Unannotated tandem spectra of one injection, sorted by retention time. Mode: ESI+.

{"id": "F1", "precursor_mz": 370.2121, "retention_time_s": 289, "productMz": [91.8949, 111.0446, 114.0883, 121.1038, 132.1004, 188.0408, 188.1573, 205.0750, 206.0560, 211.1429, 217.0713, 226.1153, 229.0779, 229.1542, 230.0035, 230.1546, 230.9104, 231.1135, 269.0471, 273.1120, 273.1316, 274.1132, 286.1178, 301.0872, 301.1309, 356.1726], "y": [4, 13, 11, 16, 10, 20, 6, 7, 14, 14, 6, 10, 9, 100, 4, 9, 2, 15, 6, 17, 18, 6, 9, 7, 16, 8]}

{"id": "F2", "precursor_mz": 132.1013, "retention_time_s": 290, "productMz": [86.1007, 132.1017], "y": [12, 100]}

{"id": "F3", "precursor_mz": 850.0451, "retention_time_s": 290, "productMz": [140.1080, 225.9255, 227.9261, 229.1196, 230.1153, 256.9546, 287.9800, 296.1659, 319.9401, 337.1003, 339.0156, 339.9299, 356.9539, 358.7592, 359.9488, 360.9391, 409.9787, 431.9470, 437.2612, 449.9654, 474.2309, 476.6568, 523.2706, 563.8923, 563.9302, 571.2811, 583.9719, 635.9640, 676.0010, 723.3408, 789.9471, 807.7982, 807.8784, 808.0034, 809.0217, 810.0078], "y": [4, 4, 7, 5, 6, 5, 4, 4, 4, 4, 4, 8, 5, 4, 4, 4, 4, 5, 4, 4, 5, 4, 4, 5, 4, 4, 8, 5, 11, 4, 4, 5, 7, 100, 22, 9]}

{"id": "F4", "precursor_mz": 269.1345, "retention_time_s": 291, "productMz": [142.9390, 183.1483, 219.1938, 235.1640, 241.1534, 241.1716, 241.2173, 252.1164, 267.1080, 269.1338], "y": [7, 11, 10, 6, 3, 4, 10, 4, 7, 100]}

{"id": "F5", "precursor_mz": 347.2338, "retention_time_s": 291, "productMz": [114.0587, 132.1044, 176.8663, 200.1638, 201.1649, 212.1321, 229.1552, 268.1996, 311.2198, 312.9530, 313.2371, 323.0502, 327.2378, 347.2318], "y": [16, 14, 14, 100, 13, 5, 15, 11, 20, 14, 16, 14, 11, 41]}

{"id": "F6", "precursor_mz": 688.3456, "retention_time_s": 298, "productMz": [116.0725, 183.1485, 211.1419, 212.1473, 229.1541, 230.1532, 249.0881, 250.0599, 267.0877, 268.0703, 269.0670, 270.0737, 299.0441, 308.0739, 326.2059, 327.1935, 327.2220, 328.1890, 335.1418, 336.1535, 363.1416, 364.1546, 365.1407, 380.2088, 382.1640, 460.1979, 460.2390, 461.1753, 461.2055, 500.8798, 514.0844, 524.3190, 573.2856, 574.2820, 670.3668, 688.3455], "y": [7, 61, 53, 8, 4, 5, 5, 35, 5, 62, 16, 5, 4, 4, 100, 13, 9, 4, 76, 13, 48, 10, 5, 4, 5, 17, 6, 5, 4, 7, 4, 4, 43, 20, 5, 35]}

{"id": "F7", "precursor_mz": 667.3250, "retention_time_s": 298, "productMz": [147.1026, 161.1276, 169.0649, 171.0961, 211.1425, 214.9796, 215.1398, 227.1075, 229.1414, 235.0961, 260.1210, 263.1418, 264.1079, 265.1107, 283.1413, 292.1073, 293.1253, 294.0708, 308.1339, 314.8923, 331.1029, 340.0351, 360.1883, 376.2413, 386.1736, 391.1128, 432.9190, 455.2692, 473.2858, 579.3499, 601.0500, 611.3261, 626.8304, 637.2399, 665.3282, 667.3282], "y": [22, 15, 24, 31, 33, 24, 33, 17, 18, 19, 17, 13, 38, 14, 12, 100, 19, 14, 17, 15, 16, 19, 53, 24, 14, 22, 17, 14, 22, 14, 19, 23, 22, 13, 14, 19]}

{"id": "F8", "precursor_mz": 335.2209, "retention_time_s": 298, "productMz": [97.0649, 136.0605, 136.0790, 171.0912, 182.0823, 197.1230, 201.1288, 218.0701, 221.0371, 237.1477, 263.1213, 263.1522, 291.0885, 299.2238, 309.1158, 316.0591, 331.1137, 333.2033, 335.2200], "y": [16, 20, 28, 14, 100, 3, 15, 15, 10, 10, 11, 15, 9, 10, 8, 13, 12, 17, 24]}

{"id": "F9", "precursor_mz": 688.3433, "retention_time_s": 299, "productMz": [116.0678, 166.0903, 167.0034, 183.1442, 211.1200, 211.1447, 225.1620, 229.1583, 237.1437, 238.1187, 249.1693, 253.1901, 268.0750, 268.8265, 270.8938, 290.1857, 291.9330, 302.3715, 326.2041, 335.1537, 336.1576, 350.1306, 360.1838, 363.1397, 397.1854, 432.2000, 443.1207, 451.1002, 460.1919, 461.2211, 472.2331, 488.2161, 545.2852, 573.2816, 574.3077, 576.3034], "y": [31, 14, 25, 58, 25, 42, 16, 25, 19, 15, 21, 16, 36, 29, 15, 16, 28, 16, 87, 100, 15, 28, 27, 35, 15, 17, 26, 16, 20, 27, 17, 14, 16, 45, 17, 14]}

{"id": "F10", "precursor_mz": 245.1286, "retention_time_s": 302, "productMz": [139.0769, 150.0548, 209.1840, 217.0851], "y": [74, 100, 92, 69]}

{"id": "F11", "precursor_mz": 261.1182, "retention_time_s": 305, "productMz": [219.1088, 220.0924, 257.0639, 258.1623], "y": [92, 100, 69, 88]}

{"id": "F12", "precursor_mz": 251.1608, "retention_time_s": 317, "productMz": [139.0364, 152.0830, 175.1559, 177.0950, 211.0175, 251.1592], "y": [11, 9, 15, 5, 10, 100]}

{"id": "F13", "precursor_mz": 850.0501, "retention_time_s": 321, "productMz": [108.0386, 154.9941, 161.0318, 197.1294, 213.0474, 226.9218, 234.1213, 245.9331, 248.9210, 300.1089, 307.9767, 340.9264, 348.9700, 350.9731, 359.8900, 365.2133, 432.9323, 432.9520, 437.1814, 438.1848, 443.8760, 443.9504, 444.2540, 453.9467, 486.3054, 563.9704, 583.9641, 635.9305, 636.9043, 675.9467, 693.9821, 784.2345, 808.0070, 809.0103, 810.0095, 850.0503], "y": [5, 5, 5, 8, 6, 7, 7, 9, 8, 4, 4, 5, 4, 5, 5, 5, 5, 6, 5, 6, 6, 5, 5, 5, 4, 6, 7, 4, 6, 9, 4, 5, 100, 24, 14, 40]}

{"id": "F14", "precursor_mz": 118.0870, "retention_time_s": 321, "productMz": [118.0423, 118.0840], "y": [18, 100]}

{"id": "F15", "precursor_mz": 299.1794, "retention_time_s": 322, "productMz": [95.0855, 235.1580, 238.1303, 239.0491, 239.1720, 240.0992, 243.2076, 244.1136, 255.0603, 257.2497, 258.2494, 269.1891, 271.1554, 273.0228, 279.2246, 283.2369, 287.1844, 297.1399, 299.1817], "y": [11, 9, 6, 3, 9, 12, 7, 13, 16, 9, 13, 15, 13, 10, 11, 14, 5, 14, 100]}

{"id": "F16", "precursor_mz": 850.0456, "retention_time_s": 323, "productMz": [205.2020, 210.9207, 227.8979, 244.9185, 247.9291, 267.0145, 299.9335, 300.9244, 337.0423, 339.9028, 341.8952, 411.9689, 420.0082, 451.9580, 460.9872, 480.0130, 494.0847, 543.9413, 543.9727, 552.9203, 563.9679, 565.9430, 565.9774, 578.2193, 635.9894, 675.9840, 677.0062, 765.4458, 802.0647, 807.8242, 807.8753, 807.9996, 808.9891, 809.9822, 833.3227, 850.0470], "y": [5, 5, 5, 4, 6, 4, 4, 5, 5, 5, 4, 4, 5, 13, 6, 5, 5, 8, 10, 4, 12, 5, 5, 4, 4, 21, 9, 4, 4, 5, 6, 100, 15, 9, 8, 31]}

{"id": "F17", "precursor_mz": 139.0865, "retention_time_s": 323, "productMz": [120.0381, 121.0505, 121.0762, 139.0842], "y": [7, 5, 34, 100]}

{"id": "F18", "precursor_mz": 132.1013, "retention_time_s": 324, "productMz": [86.1003, 116.0738, 132.0994], "y": [11, 12, 100]}

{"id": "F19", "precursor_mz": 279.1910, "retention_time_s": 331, "productMz": [90.0528, 149.0263, 204.0701, 204.0941, 206.1048, 219.0265, 219.1112, 220.1047, 233.1335, 245.2303, 277.2196, 279.1937], "y": [7, 5, 12, 7, 5, 5, 13, 7, 9, 6, 13, 100]}

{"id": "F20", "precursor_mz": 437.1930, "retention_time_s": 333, "productMz": [168.8352, 177.1211, 191.1280, 240.9261, 240.9714, 245.1346, 258.1447, 260.9988, 265.0009, 280.1410, 288.0063, 298.9123, 303.1205, 336.1577, 398.7542, 409.1122, 415.1491, 437.1893], "y": [7, 21, 18, 20, 31, 10, 28, 14, 10, 17, 24, 18, 16, 23, 13, 20, 15, 100]}

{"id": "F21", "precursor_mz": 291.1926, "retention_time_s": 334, "productMz": [111.0789, 116.0728, 139.0401, 166.0884, 171.0767, 190.9601, 209.1382, 229.1917, 235.1091, 250.7802, 251.1603, 264.2033, 289.1249, 291.1909], "y": [6, 5, 7, 6, 6, 9, 7, 7, 7, 5, 9, 4, 4, 100]}

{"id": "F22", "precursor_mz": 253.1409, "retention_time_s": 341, "productMz": [123.0390, 165.0574, 193.0071, 197.0791, 198.0850, 211.0131, 211.1423, 219.2068, 221.1041, 228.1043, 228.9909, 237.2220, 239.0796, 249.0765, 251.2027, 253.1369], "y": [16, 16, 5, 17, 15, 8, 6, 15, 12, 3, 13, 8, 8, 6, 29, 100]}

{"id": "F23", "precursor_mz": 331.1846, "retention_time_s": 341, "productMz": [101.0690, 143.0856, 175.0405, 186.0916, 215.1172, 220.1183, 255.2353, 272.8957, 273.1665, 276.1359, 277.1673, 286.1035, 291.1877, 304.8910, 312.1350, 329.1937, 331.1876], "y": [11, 11, 16, 9, 10, 4, 15, 12, 9, 16, 4, 7, 9, 19, 5, 14, 100]}

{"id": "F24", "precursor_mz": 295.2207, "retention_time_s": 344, "productMz": [137.0520, 163.0766, 165.0482, 188.0636, 193.1147, 221.1093, 234.1125, 237.2137, 277.1807, 278.1848, 279.1768, 293.2033], "y": [14, 15, 20, 8, 11, 100, 7, 16, 82, 13, 14, 12]}

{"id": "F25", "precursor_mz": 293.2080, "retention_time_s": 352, "productMz": [95.0886, 132.0694, 155.1024, 177.0150, 237.0758, 247.0959, 269.0518, 291.2462], "y": [31, 48, 61, 33, 28, 24, 31, 100]}

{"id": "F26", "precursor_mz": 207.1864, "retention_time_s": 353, "productMz": [123.0909, 124.0942, 144.0029, 189.0084, 189.0715, 207.1863], "y": [14, 13, 9, 8, 6, 100]}

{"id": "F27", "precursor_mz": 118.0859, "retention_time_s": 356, "productMz": [118.0846], "y": [100]}

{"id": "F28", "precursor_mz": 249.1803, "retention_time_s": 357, "productMz": [193.1248, 226.8666, 243.0494, 249.1839], "y": [52, 8, 11, 100]}

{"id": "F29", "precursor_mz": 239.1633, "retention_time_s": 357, "productMz": [184.9484, 236.7653, 239.1627], "y": [12, 2, 100]}

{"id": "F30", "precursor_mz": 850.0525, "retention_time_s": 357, "productMz": [164.9309, 194.1164, 246.9229, 271.8977, 276.9508, 277.9525, 328.9641, 339.2135, 349.9779, 357.9492, 359.9401, 431.9427, 437.9485, 440.0005, 449.9523, 451.9548, 460.8712, 471.9557, 482.9916, 543.9813, 544.9715, 554.8828, 555.9824, 583.9706, 638.3891, 645.5615, 659.6369, 675.9801, 678.9755, 807.7683, 807.8730, 808.0009, 808.9675, 809.0422, 809.9804, 850.0527], "y": [7, 7, 4, 6, 5, 7, 7, 4, 4, 6, 11, 4, 7, 4, 6, 5, 4, 6, 4, 7, 5, 5, 5, 6, 4, 5, 5, 15, 4, 5, 6, 100, 13, 9, 6, 24]}

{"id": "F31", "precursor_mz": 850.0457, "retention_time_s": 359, "productMz": [191.9936, 228.9154, 236.9587, 266.9319, 267.1084, 299.9133, 327.9399, 357.9358, 388.9839, 391.9688, 394.9801, 409.2014, 416.8400, 440.9701, 451.9641, 467.1227, 543.9700, 553.9879, 563.9186, 563.9733, 566.8987, 571.5679, 592.0302, 609.8281, 628.8056, 655.9722, 675.9913, 677.0134, 693.9918, 695.8774, 746.2612, 792.1097, 807.9214, 808.0117, 809.0040, 850.0402], "y": [4, 4, 5, 4, 5, 9, 4, 7, 6, 4, 5, 6, 5, 4, 5, 6, 4, 5, 6, 16, 5, 4, 5, 7, 6, 6, 6, 4, 6, 4, 4, 5, 10, 100, 11, 39]}

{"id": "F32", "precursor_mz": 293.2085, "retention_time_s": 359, "productMz": [121.0673, 165.0138, 177.1008, 219.1834, 221.1162, 249.2134, 250.1271, 251.1553, 277.1823, 277.2104, 279.2180, 289.0813, 291.1979, 293.2065], "y": [9, 3, 10, 9, 7, 2, 8, 8, 10, 8, 5, 8, 7, 100]}

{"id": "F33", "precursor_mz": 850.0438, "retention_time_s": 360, "productMz": [236.9604, 238.8551, 245.9457, 247.9281, 276.9806, 297.9217, 299.9292, 307.2418, 320.8877, 348.9771, 357.9484, 360.1553, 411.9525, 447.2469, 451.9578, 471.9547, 472.8669, 472.9606, 486.2202, 500.9831, 522.9243, 523.9540, 532.2770, 543.9089, 543.9617, 573.9775, 637.1727, 655.9627, 675.9691, 694.0193, 807.8123, 807.9969, 808.9062, 809.0022, 809.9644, 850.0462], "y": [9, 6, 20, 10, 9, 6, 5, 6, 6, 7, 5, 5, 7, 7, 6, 6, 7, 7, 6, 7, 7, 9, 10, 7, 13, 12, 8, 12, 17, 7, 16, 100, 6, 19, 10, 39]}

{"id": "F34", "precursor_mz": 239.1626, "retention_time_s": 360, "productMz": [83.0822, 163.0734, 221.1119, 223.2009, 239.1618], "y": [11, 11, 13, 9, 100]}

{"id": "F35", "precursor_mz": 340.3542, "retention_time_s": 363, "productMz": [133.0578, 148.0557, 150.0653, 155.1435, 156.1426, 186.2079, 204.0826, 221.1499, 266.1135, 279.1920, 311.0706, 313.1283, 321.2781, 335.8365, 340.3561], "y": [11, 7, 12, 14, 11, 12, 15, 6, 9, 3, 7, 11, 13, 12, 100]}

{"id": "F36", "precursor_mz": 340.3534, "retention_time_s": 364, "productMz": [110.0719, 142.9267, 155.1431, 226.0483, 227.0490, 256.0479, 299.1636, 301.1408, 338.2150, 338.2637, 340.3577], "y": [15, 10, 38, 10, 12, 9, 11, 10, 8, 10, 100]}

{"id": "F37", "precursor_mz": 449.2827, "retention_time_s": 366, "productMz": [175.0367, 254.8159, 316.1052, 337.1662, 359.1483, 383.0697, 406.2493, 409.1589, 411.1664, 424.1719, 430.0878, 447.2857, 449.2870], "y": [9, 8, 6, 6, 7, 9, 7, 13, 6, 11, 7, 6, 100]}

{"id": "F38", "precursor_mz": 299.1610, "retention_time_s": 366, "productMz": [146.9878, 219.2578, 245.0423, 257.2463, 258.2434], "y": [100, 24, 37, 98, 84]}

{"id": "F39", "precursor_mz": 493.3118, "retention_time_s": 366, "productMz": [217.0916, 219.1107, 277.0724, 299.1518, 308.1958, 340.1633, 432.8411, 493.3061], "y": [21, 16, 16, 19, 23, 19, 14, 100]}

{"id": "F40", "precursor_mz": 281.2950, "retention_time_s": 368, "productMz": [95.0862, 115.0750, 163.1492, 170.9450, 265.2211, 281.2920], "y": [14, 21, 10, 14, 13, 100]}

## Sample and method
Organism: Staphylococcus caprae
Mass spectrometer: maXis
Material: bacterial culture supernatant extract
Extract: methanol
Setting: healthy human skin isolate
Medium: Tryptic Soy Broth
Study: Staphylococcus healthy skin isolates
Accession: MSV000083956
